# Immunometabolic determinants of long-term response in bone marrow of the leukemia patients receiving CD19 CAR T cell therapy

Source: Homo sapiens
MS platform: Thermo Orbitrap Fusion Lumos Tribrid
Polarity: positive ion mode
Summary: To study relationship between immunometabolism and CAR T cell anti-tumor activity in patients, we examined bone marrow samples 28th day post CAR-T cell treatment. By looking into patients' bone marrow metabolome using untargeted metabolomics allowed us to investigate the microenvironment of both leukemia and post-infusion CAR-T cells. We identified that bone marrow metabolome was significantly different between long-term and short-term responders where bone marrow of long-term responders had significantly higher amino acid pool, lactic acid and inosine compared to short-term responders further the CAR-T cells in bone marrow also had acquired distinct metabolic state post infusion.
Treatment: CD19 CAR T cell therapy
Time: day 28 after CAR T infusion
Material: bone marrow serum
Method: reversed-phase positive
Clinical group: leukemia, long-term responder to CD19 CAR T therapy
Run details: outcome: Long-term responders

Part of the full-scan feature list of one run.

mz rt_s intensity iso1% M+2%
544.3872 561 2.3e6 58 -
427.1670 561 1.8e6 29 -
227.2007 561 1.1e6 - -
438.1194 562 4.0e6 25 -
704.5152 562 3.7e6 41 9
513.8611 562 7.0e5 46 -
491.8479 562 6.7e5 - -
500.3612 562 2.5e6 24 -
522.3745 562 2.2e6 69 -
312.1597 562 1.6e6 30 -
683.4735 562 1.1e6 94 -
705.4863 562 7.6e5 84 -
251.1276 562 5.2e5 - -
661.4604 563 1.7e6 67 -
285.0945 563 1.3e6 21 -
178.2889 563 1.1e6 - -
248.6288 563 8.0e5 - -
266.1389 563 5.6e5 - -
123.0804 564 3.0e6 - -
275.2005 564 1.9e6 - -
118.0651 564 1.8e6 - -
807.5735 564 1.5e6 58 -
321.2579 564 1.3e6 - -
248.1295 564 1.1e6 - -
531.2731 564 1.0e6 - -
195.1380 564 1.0e6 - -
175.1482 564 8.9e5 - -
201.1638 564 8.9e5 - -
133.1012 564 8.7e5 - -
215.1794 564 8.5e5 - -
488.2459 564 8.5e5 - -
147.1168 564 8.3e5 - -
161.1325 564 8.3e5 - -
135.1168 564 8.2e5 - -
938.6611 564 7.5e5 64 -
640.4509 564 7.4e5 - -
289.2165 564 7.4e5 - -
159.1168 564 7.3e5 - -
189.1638 564 7.1e5 - -
532.2758 564 5.9e5 - -
149.1325 564 5.8e5 - -
221.1538 564 5.8e5 - -
181.1224 564 5.7e5 - -
660.4893 565 3.8e6 36 10
140.9857 565 3.4e6 - -
511.3587 565 1.7e6 27 -
500.8629 565 1.6e6 - -
426.3427 565 8.9e5 - -
378.2123 565 3.5e6 19 -
639.4476 565 2.3e6 73 -
149.0598 565 1.8e6 - -
337.1048 565 1.7e6 - -
406.2437 565 1.0e6 - -
469.8348 565 7.0e5 71 -
478.3481 566 3.1e6 50 -
617.4344 566 3.1e6 63 -
894.6353 566 1.4e6 43 18
358.3680 566 1.3e6 - -
413.2167 566 5.7e5 - -
112.5194 566 5.5e5 - -
115.9640 567 3.3e6 - -
456.3350 567 3.1e6 53 -
288.2536 567 9.9e5 - -
458.2752 567 5.4e5 - -
525.0339 567 5.3e5 - -
616.4630 567 3.9e6 38 -
447.8218 567 8.0e5 60 -
369.2787 567 7.2e5 - -
756.5200 567 6.5e5 89 -
333.2063 567 6.2e5 - -
186.1853 567 5.3e5 - -
595.4215 568 3.5e6 65 -
850.6081 568 2.3e6 48 14
734.5072 568 1.3e6 74 -
425.8088 568 6.9e5 - -
434.3219 568 2.1e6 46 -
564.8951 568 7.3e5 67 -
586.9084 568 5.8e5 - -
495.6836 568 5.4e5 - -
573.4084 569 4.2e6 66 -
712.4946 570 2.0e6 28 -
466.4255 570 3.5e6 - -
116.9619 570 3.3e6 - -
573.7321 570 5.4e5 81 -
551.3953 571 4.4e6 65 -
572.4368 571 3.3e6 31 7
380.2561 571 1.8e6 24 -
640.4786 571 1.6e6 40 -
264.2686 571 6.3e5 - -
690.4813 571 2.8e6 62 -
500.2774 571 2.1e6 26 -
712.9964 571 1.5e6 - -
553.8730 571 5.7e5 63 -
806.5829 572 4.2e6 46 -
476.2779 572 1.6e6 32 -
542.8822 572 8.9e5 62 -
191.0703 572 5.5e5 - -
363.1799 572 5.2e5 - -
520.8688 572 1.2e6 62 -
691.4843 572 9.9e5 - -
544.7158 572 7.5e5 - -
559.0566 572 5.5e5 118 -
668.4687 573 3.2e6 71 -
353.2686 573 5.4e5 - -
242.2017 574 7.6e5 - -
530.0403 574 6.7e5 - -
112.5194 574 6.0e5 - -
785.5418 574 5.3e5 99 -
498.8557 574 1.4e6 61 -
200.2009 574 9.1e5 - -
509.8465 574 7.8e5 - -
297.0827 574 6.5e5 - -
996.7033 574 5.9e5 67 -
531.8598 574 5.8e5 - -
115.9640 575 3.4e6 - -
528.4105 575 2.5e6 24 -
223.0638 575 1.0e6 - -
529.7059 575 8.2e5 - -
165.9829 575 6.8e5 - -
637.9418 575 5.9e5 88 -
646.4553 576 4.0e6 67 -
476.2781 576 1.5e6 - -
116.0526 576 1.2e6 - -
763.5270 576 1.1e6 69 -
615.9288 576 7.1e5 74 -
115.9640 577 3.5e6 - -
952.6769 577 1.1e6 54 -
490.2800 577 1.1e6 30 -
476.8425 578 1.3e6 52 -
428.3735 578 9.8e5 - -
515.0302 578 8.6e5 57 -
720.0042 578 2.0e6 20 -
483.3639 578 1.1e6 - -
593.9160 578 9.6e5 78 -
604.9072 578 7.0e5 - -
487.8333 578 6.4e5 - -
741.5157 579 1.7e6 76 -
484.3844 579 1.3e6 26 -
325.2009 579 1.1e6 - -
397.3103 579 6.2e5 - -
593.0796 579 7.3e5 55 -
578.4042 579 6.0e5 - -
295.2271 579 5.9e5 - -
147.0804 580 2.4e6 - -
908.6507 580 2.2e6 45 -
454.8296 580 1.1e6 - -
223.1331 580 8.2e5 - -
265.1433 580 6.3e5 - -
116.9619 580 4.3e6 - -
463.3429 580 4.1e6 44 -
698.4923 580 1.6e6 - -
754.5097 580 1.0e6 48 -
720.5052 580 9.7e5 - -
349.1353 580 6.4e5 - -
582.8939 580 6.1e5 59 -
141.9586 580 5.5e5 - -
697.4894 581 3.8e6 79 -
482.3605 581 3.3e6 - -
578.7385 581 6.7e5 55 -
452.2773 581 3.9e6 27 -
123.0804 581 2.6e6 - -
178.2874 581 1.5e6 - -
571.9029 581 1.2e6 48 -
560.8808 581 7.4e5 77 -
814.5619 581 6.9e5 94 -
680.4653 581 5.8e5 - -
666.9627 581 5.5e5 109 -
676.9812 581 5.4e5 - -
719.5021 582 2.4e6 - -
549.8897 582 1.3e6 - -
563.7284 582 8.3e5 111 -
455.3312 582 6.1e5 - -
677.9540 582 5.9e5 - -
864.6247 583 3.2e6 46 15
441.3298 583 2.8e6 47 -
534.3779 583 1.4e6 - -
698.9941 583 5.8e5 - -
612.4253 583 5.6e5 - -
630.4788 583 3.3e6 36 9
549.0534 583 1.1e6 93 -
433.3182 583 5.8e5 - -
123.0804 584 2.7e6 - -
792.5495 584 9.6e5 90 -
327.2144 584 2.9e6 - -
349.2585 584 1.5e6 - -
305.2325 584 1.3e6 - -
322.2590 584 1.2e6 - -
644.9503 584 9.0e5 76 -
550.3912 584 9.0e5 - -
520.3708 584 7.7e5 - -
350.2900 584 5.9e5 - -
366.2849 585 2.3e6 - -
371.2405 585 1.5e6 - -
519.7022 585 1.1e6 - -
432.8166 585 7.6e5 - -
612.7606 585 6.3e5 - -
527.8767 585 1.4e6 62 -
770.5362 585 1.4e6 88 -
534.7122 585 1.3e6 - -
269.2110 585 6.7e5 - -
793.5524 585 5.2e5 - -
631.9519 586 4.2e6 40 -
490.2801 586 1.7e6 - -
749.5262 586 1.0e6 - -
538.8677 586 8.3e5 - -
369.1567 586 7.6e5 - -
411.1820 586 7.2e5 - -
655.9412 586 6.7e5 - -
361.2738 586 5.4e5 - -
431.3158 586 4.2e6 27 -
337.2738 586 1.8e6 - -
297.2427 586 1.5e6 - -
515.3798 586 1.2e6 - -
112.5195 586 9.4e5 - -
622.9368 586 9.0e5 74 -
520.0368 586 8.6e5 - -
597.7516 586 8.5e5 98 -
633.9279 586 6.2e5 60 -
505.8634 587 1.4e6 61 -
279.2319 587 1.0e6 - -
516.8545 587 8.5e5 61 -
1010.7185 587 8.1e5 67 -
583.4106 587 6.7e5 - -
123.0804 588 3.5e6 - -
748.5231 588 2.1e6 83 -
285.0945 588 1.8e6 - -
292.1095 588 8.3e5 - -
505.0272 588 8.0e5 61 -
195.1744 588 5.6e5 - -
419.3167 588 5.5e5 - -
586.4525 588 2.5e6 30 -
600.9241 588 1.0e6 - -
283.6301 588 6.2e5 - -
632.9546 588 5.4e5 - -
200.2009 589 3.6e6 - -
726.5103 589 3.3e6 76 -
483.8505 589 1.6e6 41 -
966.6927 589 1.4e6 53 21
583.0757 589 9.1e5 - -
568.4000 589 9.0e5 71 -
819.3539 589 5.5e5 - -
601.4254 590 8.9e5 - -
494.8413 590 8.2e5 - -
611.9148 590 6.5e5 - -
822.0724 590 6.5e5 - -
704.4971 590 4.3e6 67 -
579.4123 590 7.5e5 - -
706.9751 590 5.8e5 72 -
279.6099 591 1.4e6 - -
280.1094 591 1.3e6 52 -
553.7250 591 1.1e6 99 -
589.9020 591 9.9e5 - -
524.2747 591 8.7e5 - -
267.1721 591 8.0e5 - -
559.2110 591 7.1e5 - -
558.2124 591 7.0e5 - -
695.9838 591 6.0e5 95 -
178.2875 591 2.1e6 - -
113.0167 591 1.7e6 - -
361.2739 591 1.0e6 - -
239.1644 591 7.4e5 - -
632.1085 591 6.4e5 - -
470.3506 592 4.1e6 53 -
204.1383 592 3.9e6 14 -
235.1695 592 2.9e6 17 -
578.9108 592 1.4e6 - -
461.8377 592 1.3e6 51 -
539.0498 592 1.2e6 80 -
283.0788 592 8.7e5 - -
249.1850 592 8.4e5 - -
683.9888 592 6.7e5 - -
378.3215 592 6.1e5 - -
512.3345 592 5.8e5 - -
732.5474 593 4.3e6 45 -
123.0804 593 2.8e6 - -
100.0145 593 1.1e6 - -
684.9611 593 7.2e5 - -
590.4039 593 6.7e5 - -
610.9417 593 5.5e5 - -
268.1092 593 3.9e6 33 -
267.6099 593 3.2e6 - -
535.2113 593 2.6e6 43 -
500.2749 593 2.2e6 - -
460.2828 593 2.1e6 - -
922.6663 593 2.1e6 55 21
534.2124 593 1.9e6 - -
955.5771 593 1.7e6 - -
822.5638 593 1.4e6 - -
474.1584 593 1.2e6 - -
673.9707 593 1.1e6 56 -
473.1598 593 8.8e5 - -
395.2775 593 6.4e5 - -
631.7736 593 6.2e5 - -
472.8283 593 5.2e5 - -
778.0458 594 1.5e6 25 -
800.0591 594 8.2e5 - -
617.4327 594 7.2e5 - -
567.8882 594 6.7e5 - -
101.0116 594 6.7e5 - -
602.7575 594 6.3e5 68 -
548.3844 594 5.3e5 - -
556.8978 594 1.5e6 72 -
542.4264 594 1.3e6 - -
662.9489 594 6.4e5 83 -
474.3063 594 5.8e5 - -
439.8244 595 8.3e5 53 -
703.5746 595 8.3e5 43 -
110.0200 595 5.7e5 - -
115.9640 596 4.0e6 - -
688.5205 596 2.9e6 42 -
878.6402 596 2.9e6 46 14
448.3376 596 1.8e6 55 -
777.5435 596 1.5e6 53 -
544.4009 596 1.3e6 37 -
651.9577 596 8.6e5 80 -
587.7477 596 8.4e5 113 -
539.7183 596 6.4e5 - -
617.0983 596 5.6e5 - -
755.5311 596 2.2e6 95 -
535.3859 596 8.9e5 - -
509.6986 596 5.6e5 97 -
573.0723 597 9.4e5 93 -
545.8758 597 6.2e5 - -
123.0804 597 2.7e6 - -
101.0116 597 1.1e6 - -
112.5195 597 1.0e6 - -
524.7090 597 9.8e5 - -
640.9352 597 6.1e5 83 -
528.3086 598 3.2e6 34 -
508.3760 598 2.5e6 - -
559.0660 598 7.4e5 - -
416.2646 598 2.3e6 25 -
178.2889 598 2.3e6 - -
534.8845 598 1.4e6 - -
629.9450 598 9.5e5 63 -
421.2199 598 8.5e5 - -
399.2376 598 7.4e5 - -
444.2958 598 6.9e5 - -
556.2748 598 6.4e5 - -
714.4894 598 6.1e5 - -
117.9595 599 1.8e6 - -
789.3236 599 9.4e5 - -
163.0754 599 6.4e5 - -
834.6141 599 4.3e6 41 13
733.5179 599 3.4e6 72 -
123.0804 599 2.8e6 - -
850.5931 599 8.8e5 - -
523.8620 599 7.6e5 - -
551.2425 599 7.3e5 - -
1024.7346 599 6.9e5 66 -
357.2998 600 1.8e6 - -
275.6255 600 1.5e6 - -
276.1249 600 1.5e6 39 -
158.9860 600 1.3e6 - -
339.2891 600 8.5e5 - -
618.9223 600 8.1e5 68 -
509.3796 600 8.0e5 - -
397.2925 600 7.1e5 - -
702.9920 600 6.3e5 - -
516.3062 600 6.3e5 - -
829.0797 600 5.4e5 - -
607.9318 601 1.4e6 38 -
512.8715 601 1.3e6 64 -
174.1279 601 5.7e5 - -
636.4456 601 5.6e5 104 -
711.5049 601 3.8e6 87 -
644.4942 601 1.7e6 37 -
558.3974 601 1.2e6 76 -
223.9886 601 7.9e5 - -
500.3750 601 7.5e5 - -
499.3717 602 3.7e6 51 -
178.2892 602 2.0e6 - -
806.5663 602 1.2e6 69 -
980.7086 602 1.1e6 - -
713.9829 602 6.4e5 - -
680.9783 602 5.7e5 - -
512.2852 602 2.4e6 - -
395.2064 602 2.2e6 - -
113.0166 602 2.1e6 - -
178.2863 602 1.2e6 - -
489.2098 602 1.2e6 - -
112.5195 602 1.1e6 - -
490.8583 602 9.4e5 80 -
621.7704 602 7.8e5 69 -
313.1332 602 7.1e5 57 -
785.5535 602 7.1e5 - -
828.5781 602 6.4e5 - -
689.4917 603 4.0e6 75 -
144.9822 603 2.9e6 - -
543.7217 603 1.0e6 96 -
607.0954 603 6.7e5 79 -
596.9096 603 6.6e5 85 -
115.9640 603 4.1e6 - -
399.2507 603 2.8e6 - -
790.5883 603 2.7e6 55 14
585.9186 603 9.2e5 68 -
312.6335 603 8.7e5 - -
209.0127 603 8.4e5 - -
454.2929 603 8.3e5 - -
529.3803 603 7.6e5 - -
